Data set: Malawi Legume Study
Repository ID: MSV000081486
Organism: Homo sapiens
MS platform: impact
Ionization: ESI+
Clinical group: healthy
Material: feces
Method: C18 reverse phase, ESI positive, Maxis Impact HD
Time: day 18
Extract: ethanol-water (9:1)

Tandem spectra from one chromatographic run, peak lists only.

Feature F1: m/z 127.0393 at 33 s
strong (>30%): 127.0394
medium (5-30%): 84.9592 102.9696 83.0169 122.9912 97.9901 99.0045
weak (<5%): 88.0231

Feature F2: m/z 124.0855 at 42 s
strong (>30%): 124.0853
medium (5-30%): 107.0240 84.9606 97.0288 102.9684
weak (<5%): 96.9618

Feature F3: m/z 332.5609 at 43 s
strong (>30%): 149.0596
medium (5-30%): 123.0563 136.0630 150.0640 295.2469
weak (<5%): 209.1145 330.9900 105.0340 222.0870 95.0504 171.1706 207.0173 281.9805 260.0455

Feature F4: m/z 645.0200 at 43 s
strong (>30%): 645.0193 149.0542 465.4323 641.6701 468.0275 453.3828 304.9098
medium (5-30%): 586.4697 203.0414 328.0082 409.0958 537.5463 642.0747 420.0184 525.8560 340.8669 431.0478 481.5188 503.2636 542.6622 496.8364 622.0338 192.9909 216.9068 376.1331 378.8365 384.0718 484.9284

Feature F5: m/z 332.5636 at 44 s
strong (>30%): 149.0607
medium (5-30%): 123.0553 136.0647 97.0290 150.0623 317.0083 168.0402 230.9754 246.9767 149.0340
weak (<5%): 138.0671 178.0399 271.2784 105.0258 111.1181 250.0892 272.1307 283.9887 297.1795 218.0540 288.2094

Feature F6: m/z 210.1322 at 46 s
strong (>30%): 210.1288 149.0549 111.0387 85.1032 105.0334 96.0880 177.0199 102.9677 119.0019 97.9927 164.1161 189.0188 192.9482 109.1023 127.9669 158.9979 121.1013 149.0237

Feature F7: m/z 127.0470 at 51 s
strong (>30%): 84.9596
medium (5-30%): 84.0482 88.0040 82.0648 81.0339 102.9697 109.0311 120.9810

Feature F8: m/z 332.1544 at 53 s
strong (>30%): 149.0594
medium (5-30%): 123.0557 109.0640 136.0626
weak (<5%): 250.9357 149.0339 201.0441 330.1008 121.0657

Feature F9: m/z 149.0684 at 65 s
strong (>30%): 105.0335 130.0954 121.0981
medium (5-30%): 137.0275 129.9796 106.0350 130.9996 132.9341 130.0523 130.0111 81.0458

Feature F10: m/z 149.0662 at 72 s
strong (>30%): 105.0322
medium (5-30%): 144.9658 132.0094 126.0232 98.9751 147.0386 77.0399 106.9639 106.9898 108.9859 122.0185

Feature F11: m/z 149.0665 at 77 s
strong (>30%): 105.0338
medium (5-30%): 78.9966 122.0229 95.0483 84.0450 126.0450 97.0143 121.0368 80.0763 130.9654 131.9831 123.9719

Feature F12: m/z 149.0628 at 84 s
strong (>30%): 149.0601
medium (5-30%): 105.0343 107.0467 130.0921 122.0191
weak (<5%): 104.0075 84.0428 130.0131 97.0158 99.0022 143.0366 131.9964 84.9643 106.0369

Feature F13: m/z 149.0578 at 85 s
strong (>30%): 149.0589
medium (5-30%): 105.0351 146.0336 130.0537 147.0309 104.0323 123.0308 132.0018
weak (<5%): 117.0596 128.1011 98.0191 84.9616 106.0374 130.0865 130.0038 122.0109

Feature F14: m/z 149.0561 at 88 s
strong (>30%): 105.0379 132.0034 130.0895 134.0399 145.9833 80.9972 102.0583
medium (5-30%): 133.0171 106.0345 85.0298 130.0108

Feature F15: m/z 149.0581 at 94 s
strong (>30%): 149.0611
medium (5-30%): 105.0364 129.9916 106.0376 99.0064
weak (<5%): 104.0478

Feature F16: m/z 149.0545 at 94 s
strong (>30%): 105.0343
medium (5-30%): 97.0112 102.0148 108.0298 99.0452 126.0388 132.0094 122.0202 84.9583

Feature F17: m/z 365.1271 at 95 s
strong (>30%): 250.9491 294.9849 223.0635 252.1012 328.0450 241.0089 282.0299 321.2198 206.0394 252.0034 237.9799 179.0383 228.0500 249.1428 322.0235 339.0204 346.1803 237.0691 321.0155 358.0480 321.9856 177.0169 210.0340

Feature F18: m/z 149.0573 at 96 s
strong (>30%): 149.0609
medium (5-30%): 105.0341
weak (<5%): 126.9771 88.0776 122.0205

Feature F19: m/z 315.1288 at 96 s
strong (>30%): 149.0599
medium (5-30%): 150.0631 105.0358

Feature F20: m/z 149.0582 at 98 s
strong (>30%): 149.0605
medium (5-30%): 105.0328 126.9666 135.0464 81.0109 122.0202 127.9885
weak (<5%): 143.0442 130.0861 132.0995 93.0165 132.0524 88.0164 80.9480

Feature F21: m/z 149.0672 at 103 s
strong (>30%): 105.0341
medium (5-30%): 102.0563 122.0250 131.9977 102.9684 121.0304 140.9483

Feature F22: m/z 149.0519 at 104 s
strong (>30%): 105.0333 135.0430
medium (5-30%): 111.0785 115.9744 145.9872 84.9572

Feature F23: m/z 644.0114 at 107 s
strong (>30%): 644.0040
medium (5-30%): 498.3091 471.1130 351.9641 186.8928 378.0966 640.3340 331.1382 365.1447 376.8873 406.9806 465.8130 340.1200 329.1253 409.0841 457.1103 474.8668 530.8483 533.6083 586.0813 404.7708 498.8034 140.9529 135.0908 357.9440 392.1456 407.0670 474.9878

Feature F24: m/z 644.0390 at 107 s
strong (>30%): 641.0032 602.0733 622.0442 285.0029 499.4211 547.0906 415.9750 453.0567 532.4361 541.4513 605.0683 618.7859 562.8987 228.0634 600.0313 349.9619 227.0728 577.9889 622.2169 539.2023

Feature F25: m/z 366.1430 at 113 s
strong (>30%): 366.1413 238.0444 215.0218 228.9730 263.0854 343.2151 238.9713
medium (5-30%): 155.0152 276.9717 320.9598 321.9871 353.1927 357.2220 275.1535 337.2061 212.9918 235.0833 267.8473 303.0841

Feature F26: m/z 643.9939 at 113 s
strong (>30%): 194.0342 242.0817 450.9344 478.2939 330.1749 515.6832 329.8288 488.8498 191.0477 305.0266 397.1161 419.8416 450.1030 463.0405 365.1296 478.5061 125.0313 340.9780 396.8380 409.9000 218.9631 417.9551 168.0722 301.1021 477.0123 460.0403 527.4022 413.8500

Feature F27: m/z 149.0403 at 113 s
strong (>30%): 105.0325 105.0700 136.0189
medium (5-30%): 91.0502 95.0494 132.0044

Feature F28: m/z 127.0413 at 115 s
strong (>30%): 127.0403 84.9596
medium (5-30%): 102.9708 114.0434 120.9791
weak (<5%): 82.0611

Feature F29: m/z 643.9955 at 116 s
strong (>30%): 644.0046
medium (5-30%): 529.3575 388.0912 483.8586 322.3591 471.9527 281.1114 498.9034 513.8814 334.1088 235.1486 358.3063 461.3524 601.9924 140.0643 252.9688 406.9936 511.1980 157.9786 232.1200 333.0942 344.8146 479.5150 589.9675 575.3232 167.8544 496.1817 522.5600

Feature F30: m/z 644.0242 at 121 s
strong (>30%): 411.9868 422.7746 582.0295 83.0230 260.1560 494.3688 164.0464 327.9577 399.0018 439.9062 469.8447 481.0634 640.9995 291.0942 415.1872 419.9206 201.9742 235.9874 394.9719 418.8572 617.8788 447.2126 495.4681 511.4543 523.1028 602.0178 307.9286 325.9665

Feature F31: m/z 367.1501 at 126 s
strong (>30%): 365.1365
medium (5-30%): 335.1186 239.0712 333.1528 336.1256 365.1877 365.2194 245.0995 239.0972 271.1043 192.9903 233.0625 257.0591 210.9138 245.9880 276.0004 281.1019 156.9896 284.9620 211.0884 254.1057 197.9481 253.1613 266.8843 332.0420 345.2068 126.0495 185.0101

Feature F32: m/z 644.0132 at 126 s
strong (>30%): 644.0107
medium (5-30%): 622.0279 346.2798 94.0545 565.5645 337.0928 474.7296 475.2132 495.4550
weak (<5%): 269.8996 492.5204 219.1370 83.0226 337.9222 312.9852 353.9608 503.0821 606.9943 331.9671 349.9490 627.3592 519.2278 613.0195 337.2016 459.0816 603.9085 607.2041 203.0372

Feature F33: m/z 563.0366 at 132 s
strong (>30%): 293.0150
medium (5-30%): 294.0209 452.9846 295.0016 272.0020 349.9671 237.1518 464.9370 172.0832 455.9888 186.0690 375.8985 438.0854 293.1357 406.9257 156.0103 173.0855 490.8905 527.9567 367.0201 462.0369 314.0136 366.9658 370.9848 378.9321 439.0310 505.2698 292.9742

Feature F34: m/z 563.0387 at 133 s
strong (>30%): 293.0156
medium (5-30%): 295.0109 294.0146 271.0329 310.9942 337.9597 311.0258 425.0122 521.1094 398.0370 524.0455 331.0060 462.2815 119.0295 290.0151 401.9597 409.0101 516.4817 249.9795 460.9850 192.0744 363.0201 447.9192 405.9812 409.9300 441.1965 264.9466 353.1427

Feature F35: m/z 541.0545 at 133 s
strong (>30%): 271.0355 156.0115
medium (5-30%): 272.0313 337.1152 364.0121 445.9589
weak (<5%): 310.1079 491.1945 158.0145 368.0237 487.0952 273.1291 329.0865 338.2061 217.1178 179.0389

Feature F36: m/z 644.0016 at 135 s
strong (>30%): 446.6626 468.1457 499.1392 201.1159 562.4246 209.0552 403.0365 204.0394 341.9510 493.1568 529.9896 290.1561 358.1759 157.0973 289.9222 372.1528 536.9366 624.9061 641.0101 520.9640 559.4077 314.9947 455.0528 620.8905 203.0200 321.9832 418.9967 297.1331

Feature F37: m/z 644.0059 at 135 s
strong (>30%): 644.0115
medium (5-30%): 337.1003 538.5427 468.0248 436.9382 496.9960 261.9602 641.5042 495.8434 478.4964 544.0804 360.9643 390.7628 444.9965 474.9243 602.0294 607.5540 271.0016 312.9128 322.0142 387.0220 550.9018 456.9845
weak (<5%): 414.3420 471.9754 509.0451 535.4692 550.0124

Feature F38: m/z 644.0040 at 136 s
strong (>30%): 644.0104
medium (5-30%): 640.9969 478.8322 524.9651 285.9140 432.0210 380.4319 417.1013 421.0816 602.0236 487.0490 303.0643 555.3469 456.9671 477.0570 559.4027 457.9161 465.9952 293.0184 365.8927 377.1075 478.4946 483.0734 524.5552 528.9877 142.0900 220.0223 416.9588

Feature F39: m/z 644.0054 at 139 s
strong (>30%): 644.0097
medium (5-30%): 419.2458 384.9920 221.1335 224.9794 480.6902 391.8595 390.9547 342.2166 641.0196 488.4486 527.9849 629.7151 464.9186 508.1183 622.0253 363.9928 373.4341 491.0166 366.9528 454.7539 268.0562 279.9439 501.2166 509.1429 534.2156 130.9941 502.1632

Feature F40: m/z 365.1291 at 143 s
strong (>30%): 215.0675 224.0143 289.2280 268.0722 241.0422 162.0204 223.0241 283.0587 296.0233 323.9846 230.9850 262.0299 316.9965 136.0616 259.0427 328.1758 135.1159 243.1032 282.0718 292.9995 298.0485 307.0587 319.1532 170.0415 279.0434 305.1440 202.9951 237.9982

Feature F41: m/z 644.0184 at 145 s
strong (>30%): 644.0109
medium (5-30%): 528.8998 536.9930 641.2308 444.8624 224.0997 340.4123 478.1472 182.0501 290.9920 342.1161 345.8332 175.0313 232.9461 243.0554 555.3938 449.1692 127.0813 512.1428 187.8572 245.0719 327.1267
weak (<5%): 149.0567 611.1307 602.0272 474.0102 594.8576 142.9243

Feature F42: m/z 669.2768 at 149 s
strong (>30%): 669.2822 335.1631 335.1338 622.0300 289.1207 272.1275 336.1706
medium (5-30%): 242.1175 168.0661 167.0571 271.1009 289.1472 597.0757 305.1263 317.1169 337.1019 336.1304 468.1660 349.2542 596.4795 546.4249 623.0344 513.3806 255.8960 336.0719 667.7205 215.1230 408.2255

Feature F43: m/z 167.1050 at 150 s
strong (>30%): 84.9602 125.9884
medium (5-30%): 124.0888 143.9939 120.9825 162.0111 142.1270 111.0510 107.9069 148.0872 123.9692 122.1011 85.9630

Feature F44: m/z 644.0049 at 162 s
strong (>30%): 644.0113
medium (5-30%): 399.0764 564.1625 640.9926 292.0320 340.9988 362.0917 496.7183 261.1046 542.1843 179.0254 497.5513 570.2953 329.1631 432.9817 463.9582 311.9922 436.4481 232.1246 129.1057 536.0905 561.0615 437.0875 493.6927 169.0744 357.1423 380.4310 504.8766

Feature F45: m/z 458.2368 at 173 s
strong (>30%): 334.1636 458.2392
medium (5-30%): 335.1764 456.2254 260.1329 300.1247 351.0806 362.6766 350.0456 291.9656 257.2012 353.0508 214.0996 261.2114 317.1539 422.1373 433.1163 392.9406 90.9755 171.0910 212.9958 337.1384 411.0166 115.0885 308.0648 423.7344 168.0832 201.1046

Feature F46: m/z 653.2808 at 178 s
strong (>30%): 337.1043
medium (5-30%): 338.1151 635.2656 335.0816 339.1147 156.9412
weak (<5%): 197.0832 567.8414 241.0908 319.0282 332.9859 425.1891 478.0016 212.0914 321.2015 383.1996 513.9205 527.0288 274.1310 542.2237 172.0578 267.0618 589.2949

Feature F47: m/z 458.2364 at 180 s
strong (>30%): 334.1595 458.2408 335.1635
medium (5-30%): 213.1137 333.1625 341.0910 318.1650 261.1091 357.1111 185.1118 373.2105 148.0739 259.0840 275.1060 204.9749 229.0731 157.0550 98.0499 351.1577 402.4639 361.0720 367.0456 417.0927 264.0154 305.1572 438.1170 130.0316 375.0381

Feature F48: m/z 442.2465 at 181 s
strong (>30%): 318.1700 442.2451
medium (5-30%): 319.1686 440.2320 172.0974 154.0977 260.1512 440.1931 273.1381 199.1422 307.0372 135.0070 197.0723 121.0836 369.0212
weak (<5%): 170.0721 262.1644 318.3144 233.0383 301.1377 286.1618 378.1074 320.1744 197.0185 258.1374 319.9992 321.2029 336.9769

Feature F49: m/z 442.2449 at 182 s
strong (>30%): 318.1690 442.2462
medium (5-30%): 319.1736 440.2299 245.1416 318.1244 273.1329 256.1053 259.1544 303.1477
weak (<5%): 273.1671 228.1209

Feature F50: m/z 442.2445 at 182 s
strong (>30%): 442.2470 318.1705
medium (5-30%): 319.1711 440.2298 259.1562
weak (<5%): 273.1344 362.3733

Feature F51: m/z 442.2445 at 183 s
strong (>30%): 318.1708 442.2455
medium (5-30%): 319.1747 245.1395 317.1605 273.1362 228.1108 274.1501 440.2207 175.1069
weak (<5%): 188.1154 320.1747 345.1780 358.6895 361.0725 399.0628 149.0624 233.1145 273.0823 273.1755 440.1856 359.1449 302.1502
